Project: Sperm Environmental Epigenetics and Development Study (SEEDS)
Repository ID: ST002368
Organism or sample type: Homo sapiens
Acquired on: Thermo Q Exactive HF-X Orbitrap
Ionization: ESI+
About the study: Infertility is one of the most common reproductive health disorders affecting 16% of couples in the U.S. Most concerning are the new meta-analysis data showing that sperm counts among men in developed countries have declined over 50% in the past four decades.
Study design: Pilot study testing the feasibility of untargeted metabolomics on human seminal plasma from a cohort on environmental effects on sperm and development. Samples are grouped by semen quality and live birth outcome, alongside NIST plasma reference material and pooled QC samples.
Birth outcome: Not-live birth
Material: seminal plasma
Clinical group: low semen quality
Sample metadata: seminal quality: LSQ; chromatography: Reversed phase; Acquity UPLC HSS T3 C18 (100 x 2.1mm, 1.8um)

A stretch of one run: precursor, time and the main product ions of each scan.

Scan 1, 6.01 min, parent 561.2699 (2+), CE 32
strong (>30%): 84.0808 110.0715 129.1024 680.6732 714.0239 714.3555
medium (5-30%): 84.0447 86.0967 101.0714 102.0546 128.1073 147.1127 167.0928 173.1285 187.1434 195.0861 201.1236 261.1547 274.1205 462.2951 463.2990 519.2452 532.2743 556.2839 642.9794 680.3691 681.0025 681.3353 702.3489 708.0178 708.3491 708.6799 714.6847 715.0220 715.3587 746.3710

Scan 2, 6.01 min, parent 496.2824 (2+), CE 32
strong (>30%): 72.0809 86.0965 110.0715 201.1234 636.3114 693.8265
medium (5-30%): 70.0654 84.0808 88.0396 129.1026 169.0973 187.1084 199.1795 215.1026 253.0919 465.2363 579.7736 580.2640 636.8138 637.3124 677.3713 694.3216 694.8152
weak (<5%): 84.0444 87.0557 141.1022 156.1032 229.1169 465.7347 491.2957 522.7414 585.0007 641.2980 684.8213 685.3232 792.4029

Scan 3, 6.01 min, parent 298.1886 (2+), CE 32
strong (>30%): 84.0809 289.1836
medium (5-30%): 257.1756 257.6738 280.1779 280.6781 289.6853 298.1892 316.2273 334.2390 430.2704 431.2631 449.2665
weak (<5%): 200.1542 385.2479 386.2322

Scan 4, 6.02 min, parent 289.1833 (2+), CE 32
strong (>30%): 84.0809 289.1835
medium (5-30%): 60.0448 106.0504 200.1540 257.1755 270.6483 271.1514 279.6546 280.1784 280.6779 316.2273 334.2381 385.2492 430.2705 431.2590 449.2633
weak (<5%): 55.0545 67.0541 85.0840 110.0712 129.1024 209.0932 214.6038 248.6626 257.6712 261.6438 271.6642 386.2350 413.2449 435.2470 448.2793

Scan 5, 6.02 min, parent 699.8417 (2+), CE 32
strong (>30%): 699.8444
medium (5-30%): 110.0716 201.1237 215.1028 253.0934 590.3433 592.7950 690.8387 691.3347 842.4334
weak (<5%): 129.1019 130.0652 169.0986 175.1191 187.1076 276.1679 343.1625 368.1206 404.2634 421.7161 462.2464 536.2582 557.2603 577.2791 593.2908 626.7877 627.2863 635.7939 636.2914 650.2991 705.3752 714.3420 809.3395 943.4152 957.4543 1071.4985

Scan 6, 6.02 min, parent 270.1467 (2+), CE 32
strong (>30%): 60.0447 106.0501 270.1471
medium (5-30%): 55.0544 82.0528 88.0393 110.0715 120.0807 159.5844 205.0976 212.1066 214.1011 214.6040 221.1098 228.1177 235.1085 247.1447 261.1415 261.6418 294.1604 322.1572 336.1703 406.2503 416.2276 434.2435 435.2474
weak (<5%): 69.0700 81.0450 83.0603 95.0605 154.5913 168.5880 191.0996 318.1588 388.2398 407.2511

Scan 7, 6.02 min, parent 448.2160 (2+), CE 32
strong (>30%): 404.2076 426.2184
medium (5-30%): 72.0807 84.0440 86.0963 110.0713 213.0860 338.6607 347.6666 360.6733 395.2041 395.6936 404.7098 426.7205 612.3018
weak (<5%): 70.0650 84.0806 112.0869 129.1025 185.0924 317.6484 339.1577 654.3301 785.4149

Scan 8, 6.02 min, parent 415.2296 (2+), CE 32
strong (>30%): 336.6746 393.2164 415.2263
medium (5-30%): 70.0654 84.0444 86.0965 102.0547 110.0968 128.0705 155.1179 185.0920 222.6551 230.6344 267.1344 284.1608 287.1793 337.1758 358.6881 393.7184
weak (<5%): 84.0809 112.0879 115.0848 166.1144 175.1199 186.1256 213.0862 266.1451 295.1505 332.2133 351.6896 384.6960 397.2405 556.3193

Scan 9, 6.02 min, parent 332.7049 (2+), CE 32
strong (>30%): 110.0713 305.6888 314.6937 315.1955 319.0966 323.6988 324.1982 332.7035
medium (5-30%): 60.0559 70.0651 71.2604 72.0807 80.3713 84.0808 84.0919 112.0860 112.1133 133.5891 147.5882 156.0763 157.0172 157.1062 167.8057 171.1493 175.1183 281.1063 291.6908 294.1653 301.0835 302.8095 306.1881 312.1745 336.9234 387.4526 525.5538 614.7951

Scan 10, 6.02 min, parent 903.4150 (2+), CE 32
strong (>30%): 903.4135
medium (5-30%): 129.1022 201.1233 674.8229 894.9029
weak (<5%): 136.0750 156.0771 156.1031 209.1406 216.0977 225.0973 229.1185 237.1255 240.1008 253.0946 292.1237 354.1464 368.1227 402.1748 593.2892 675.3188 710.2793 813.3785 827.5869 854.9814 876.8151 894.4225 895.3870 910.4690 1021.9564 1022.4412 1079.5554 1096.5463 1097.5487 1211.5699 1281.6404

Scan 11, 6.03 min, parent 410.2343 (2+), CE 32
strong (>30%): 84.0809 110.0716 388.6865 410.2386
medium (5-30%): 70.0654 72.0812 84.0447 86.0961 120.0819 129.1025 130.0872 195.0875 209.1411 332.1476 389.1886 392.7166 401.2280 401.7211 442.2860 460.2776 470.2380 754.3802
weak (<5%): 88.0390 113.0706 136.0744 147.1143 170.5144 182.0854 201.1264 216.6557 217.7875 229.1177 243.1945 302.8119 309.1419 499.2958

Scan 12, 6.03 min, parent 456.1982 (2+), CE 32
strong (>30%): 70.0653 110.0717 412.1915 412.6904 434.1862
medium (5-30%): 84.0444 84.0812 86.0966 87.0549 88.0385 112.0869 113.0720 115.0859 129.1024 147.3359 156.0778 201.1239 229.1558 297.1447 338.1237 346.6487 347.1397 394.6753 403.1782 403.6784 404.1694 434.6865 580.2219 640.2814
weak (<5%): 83.0874 85.1464 223.7617

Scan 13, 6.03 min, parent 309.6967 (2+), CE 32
strong (>30%): 110.0714 136.0758 300.6914 309.6976
medium (5-30%): 84.0439 84.0801 86.0951 111.0739 120.0822 130.0496 147.0768 156.0788 218.8691 255.1804 262.8914 276.0841 300.1720 301.1879 334.2352 436.3039 463.3160 481.3224 482.3451
weak (<5%): 58.8447 62.6654 72.9377 89.4158 211.1019 263.9021 286.6944 319.2341

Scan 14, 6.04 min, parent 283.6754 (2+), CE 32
strong (>30%): 265.6649 274.6705
medium (5-30%): 60.0448 84.0807 106.0499 110.0713 209.6201 216.6281 242.6618 256.6584 262.1307 266.1664 274.1699 275.1718 301.0587
weak (<5%): 55.0545 69.0701 207.6236 218.6254 230.6264 265.1653 443.2893

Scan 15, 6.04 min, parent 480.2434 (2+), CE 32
strong (>30%): 72.0809 186.1239 214.1187 532.2733 746.3682
medium (5-30%): 70.0651 84.0444 84.0809 88.0395 110.0712 127.0869 129.1023 141.1022 169.0969 187.1092 215.1054 239.1513 416.1758 462.2664 533.2723 647.2997 747.3726 855.4157
weak (<5%): 86.0968 87.0560 112.0883 115.0869 201.1261 241.1310 287.1392 313.1885 403.2325 433.2102 473.5479 474.2402 545.7342

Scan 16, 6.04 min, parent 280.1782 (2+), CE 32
strong (>30%): 60.0447 84.0809 270.6484 280.1798
medium (5-30%): 69.0703 86.0966 88.0392 106.0495 110.0714 155.0921 205.6003 214.1039 214.6043 221.0216 221.6134 235.6111 254.1247 257.1766 261.6431 271.1486 271.6583 299.0620 316.2287 331.1227 340.1288 407.2451 430.2702 431.2525 435.2421
weak (<5%): 55.0547 70.0654 216.1391 262.1412 337.1736 417.2379 425.2657

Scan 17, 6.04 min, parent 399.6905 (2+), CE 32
strong (>30%): 70.0653
medium (5-30%): 86.0970 88.0394 110.0711 112.0854 113.0714 229.1552 412.1934 466.1697 498.2343 526.2379 527.2343
weak (<5%): 255.1093 285.1374 343.1686 352.1275 369.1763 509.2161 570.2201

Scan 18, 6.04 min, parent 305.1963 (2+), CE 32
strong (>30%): 84.0446 295.6846 296.1911
medium (5-30%): 56.0498 84.0809 85.0290 86.0968 125.0969 130.0492 131.0687 147.0771 165.1154 202.8748 206.6358 218.8695 220.8824 241.6712 242.1752 255.6696 256.1702 264.6766 265.1767 273.6795 274.1804 275.1275 275.4625 278.6761 279.1721 286.6807 287.1816 287.6791 296.6918 399.2982 444.3201 445.3084 556.3382

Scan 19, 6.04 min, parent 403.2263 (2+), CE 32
strong (>30%): 394.2209 394.7225
medium (5-30%): 70.0287 84.0805 87.0553 88.0394 110.0714 129.1027 156.0769 209.0934 213.0958 223.0829 333.1863 342.1929 368.1918 376.7079 385.2157 385.7085 403.2301 455.2422 488.2737 545.2998
weak (<5%): 85.0651 105.0705 119.0853 182.0924 184.1091 195.0872 226.1204 337.2012 367.6924 377.2005 386.2118 438.2124 442.2707 527.2846

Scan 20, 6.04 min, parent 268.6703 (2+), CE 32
strong (>30%): 250.6598 259.6649
medium (5-30%): 67.0544 84.0809 251.1600 260.1668 268.6685 371.2344 372.2191 390.2297 483.2898 501.2931
weak (<5%): 55.0546 85.0649 203.6206 219.1438 227.6584

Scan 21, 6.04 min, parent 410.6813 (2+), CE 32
strong (>30%): 84.0809 388.6862 389.1877 401.7212 402.2227
medium (5-30%): 70.0656 81.0703 84.0448 86.0967 102.0550 110.0715 129.1024 130.0499 147.1135 148.0603 167.0921 178.0608 182.0822 195.0871 201.1234 229.1177 235.6221 276.1587 297.1098 315.1945 332.1440 392.7168 393.2155 462.2910 470.2356 754.3802
weak (<5%): 72.0809 105.0698 120.0814 435.1996 527.2721

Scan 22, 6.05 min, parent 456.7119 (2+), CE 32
strong (>30%): 70.0652 229.1548
medium (5-30%): 86.0965 87.0556 88.0395 110.0713 112.0867 113.0713 141.0653 156.0769 255.1096 426.2040 580.2120 614.3213 623.2527 640.2788 641.2781
weak (<5%): 98.0238 140.0345 309.1437 320.6437 396.1695 404.6839 412.1964 417.6932 434.1977 499.2935 526.2350 612.2886

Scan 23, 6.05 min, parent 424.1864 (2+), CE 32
strong (>30%): 110.0716 424.1879
medium (5-30%): 70.0653 72.0808 75.7324 78.3893 84.0438 84.0811 88.0387 102.0554 118.8769 120.8815 129.1028 159.0478 159.0762 195.0797 234.9167 352.2476 404.2492

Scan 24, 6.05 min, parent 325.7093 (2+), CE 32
strong (>30%): 70.0650 110.0714 194.0795 267.1202 281.0889 309.0856 309.6958 325.7133
medium (5-30%): 52.0783 60.6918 75.5523 84.0800 86.0965 111.0797 111.1959 123.0521 152.0315 156.0749 186.2681 198.0512 209.6794 238.9636 481.3287 507.5290

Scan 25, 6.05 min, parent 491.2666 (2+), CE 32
strong (>30%): 84.0810 86.0965 110.0712 129.1024 136.0759 249.1606
medium (5-30%): 70.0652 72.0808 84.0442 88.0399 101.0716 102.0548 111.0764 115.0863 147.0755 156.0769 201.1239 216.0986 227.1445 240.1367 260.1985 277.1562 299.1410 332.8893 371.2339 426.7149 447.3026 482.2533 571.9896 705.3765 706.3730 868.4282

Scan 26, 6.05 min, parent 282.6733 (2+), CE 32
strong (>30%): 264.6607 273.6675 282.6714 285.0101 300.0622 301.0589
medium (5-30%): 68.5553 69.0697 70.0659 84.0439 89.7540 110.0710 120.0820 133.0849 134.0181 156.0770 213.0959 217.6217 253.8806 264.1482 268.9234 268.9812 273.1560 274.1676 360.5360 373.3925

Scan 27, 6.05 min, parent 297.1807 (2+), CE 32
strong (>30%): 279.6682 288.6733 299.0617
medium (5-30%): 84.0808 223.6237 232.6290 265.0211 281.0509 283.0305 288.1764 289.1803 300.0623
weak (<5%): 81.0702 236.1526

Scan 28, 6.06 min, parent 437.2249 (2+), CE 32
strong (>30%): 336.6738 393.2162 393.7175 415.2300
medium (5-30%): 70.0653 84.0443 86.0962 102.0550 110.0720 112.0872 128.0710 156.0773 185.0916 222.6532 230.6353 287.1767 337.1754 358.6852 415.7278 437.2236
weak (<5%): 84.0809 101.0707 115.0856 129.1005 175.1211 213.0878 229.0378 287.6803 351.6992 384.7004

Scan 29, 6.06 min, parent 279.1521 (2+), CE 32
strong (>30%): 60.0445 106.0500 149.0237 270.1472 270.6524 279.1530
medium (5-30%): 69.0703 70.0652 78.6480 81.0698 86.0965 90.0352 110.0714 136.0766 159.5839 208.8847 212.1070 214.1013 218.8677 221.1110 223.6191 226.1025 261.1435 331.6229 434.2484 476.3191

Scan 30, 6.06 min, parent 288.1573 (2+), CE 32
strong (>30%): 279.6678
medium (5-30%): 60.0443 67.0540 69.0699 70.0649 81.0700 84.0810 93.0696 99.0436 106.0495 112.0877 157.1044 175.1194 223.6233 230.6318 232.6292 245.1591 265.6659 270.1463 270.6544 271.1816 278.6419 279.1504
weak (<5%): 55.3967 217.8797 227.1282 256.6588 262.1518 559.3306

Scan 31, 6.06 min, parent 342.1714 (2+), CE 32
strong (>30%): 86.0964 110.0714 156.0770 201.1234
medium (5-30%): 88.0393 141.1023 156.1023 157.0801 158.0928 183.1131 202.1267 229.1182 269.1611 340.1960 454.2416 455.2281
weak (<5%): 138.0904 184.0948 186.0872 251.1505 437.2147

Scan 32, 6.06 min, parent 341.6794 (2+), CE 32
strong (>30%): 86.0965 110.0714 156.0770 201.1235
medium (5-30%): 88.0394 141.1022 156.1024 158.0926 183.1130 186.0873 202.1267 229.1180 269.1605 454.2414 455.2277
weak (<5%): 138.0912 157.0799 184.0956 437.2145

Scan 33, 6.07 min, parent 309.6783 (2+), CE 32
strong (>30%): 84.0444 101.0710 300.6734 426.2755 454.2720
medium (5-30%): 84.0806 102.0554 110.0714 130.0499 147.0778 227.1460 246.1543 260.1519 268.6649 269.1646 277.6709 278.1760 282.6623 283.1558 291.6673 292.1631 300.1656 301.1757 334.2383 408.2653 427.2774 436.2578 453.2848 455.2729 471.2989
weak (<5%): 56.0500 136.0766 246.6594 256.1871 409.2705 425.2953

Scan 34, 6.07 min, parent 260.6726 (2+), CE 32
strong (>30%): 84.0809 193.6255 216.6283 228.6649 251.6669 252.1681 260.6723
medium (5-30%): 55.0546 76.0395 93.0702 144.1099 151.1166 165.1150 172.6202 179.6280 181.6249 191.1485 194.1280 195.6229 198.6366 200.1525 202.6312 207.6423 217.1295 219.6601 220.1590 221.6383 229.1673 230.6435 237.6711 242.6621 243.1647 251.1614 392.2559 448.2790
weak (<5%): 390.2370

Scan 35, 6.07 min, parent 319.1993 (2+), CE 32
strong (>30%): 85.0285 130.0658 176.0707 310.1947 310.6956
medium (5-30%): 60.0811 70.0653 84.0447 84.0810 101.0715 110.0714 156.0772 245.6752 260.0927 278.6804 287.1926 287.6857 301.1922 301.6831 302.1825
weak (<5%): 112.0875 130.0879 144.1029 214.1569 218.8711 220.8859 228.1554 236.6705 237.1653 254.1509 284.1716 292.6778 300.6902 301.0837 309.7009 334.2426

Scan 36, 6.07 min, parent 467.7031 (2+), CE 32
strong (>30%): 445.7084 446.2082
medium (5-30%): 70.0653 72.0809 86.0966 110.0713 389.1675
weak (<5%): 84.0445 84.0808 201.1242 229.1550 389.6734 392.1170 424.1828 437.1949 499.2979

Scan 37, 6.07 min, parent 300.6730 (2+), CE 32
strong (>30%): 84.0445 101.0711 426.2747 454.2714
medium (5-30%): 56.0497 102.0553 110.0716 130.0501 227.1480 246.1550 260.1527 268.6659 269.1629 277.6707 282.6614 283.1570 291.6677 292.1676 300.6735 319.0964 408.2645 409.2657 427.2774 436.2595 453.2885 455.2704
weak (<5%): 85.0479 147.0771 218.1418 232.1573 259.6583 282.0522 283.0491 334.2397 471.2958

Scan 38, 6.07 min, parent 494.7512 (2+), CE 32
strong (>30%): 201.1235 760.3853
medium (5-30%): 70.0654 72.0809 84.0446 102.0549 110.0714 142.0867 156.1023 202.1260 229.1185 532.2715 661.3213 761.3900
weak (<5%): 84.0809 112.0872 115.0876 129.1024 141.1021 183.1138 184.0973 239.1507 380.6965 416.1770 533.2786

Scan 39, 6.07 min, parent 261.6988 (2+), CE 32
strong (>30%): 100.0758 217.1300 252.1690
medium (5-30%): 55.0546 76.0396 84.0810 129.1020 151.6198 165.1155 165.6157 173.1243 180.1305 191.6500 193.6263 194.1276 196.1251 203.1324 216.6266 217.6319 220.1609 222.1427 223.1742 229.1673 231.1442 238.1750 243.1636 243.6673 252.6754 405.3104 423.3214 449.2854
weak (<5%): 93.0699 200.6569 202.6313 229.6680 352.2473

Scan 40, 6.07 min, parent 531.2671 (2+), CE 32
strong (>30%): 531.2677
medium (5-30%): 84.0446 84.0809 86.0966 110.0716 116.0709 129.1026 196.0601 350.2358 474.2334 482.7383 483.2428 522.2668 522.7567
weak (<5%): 87.0548 95.0601 101.0713 112.0875 136.0762 157.1072 195.0791 201.1236 225.1714 242.1975 270.1889 332.2222 416.7104 425.7204 436.2738 454.2819 473.7378 523.2590 582.3327 676.3243 725.3751 733.8647
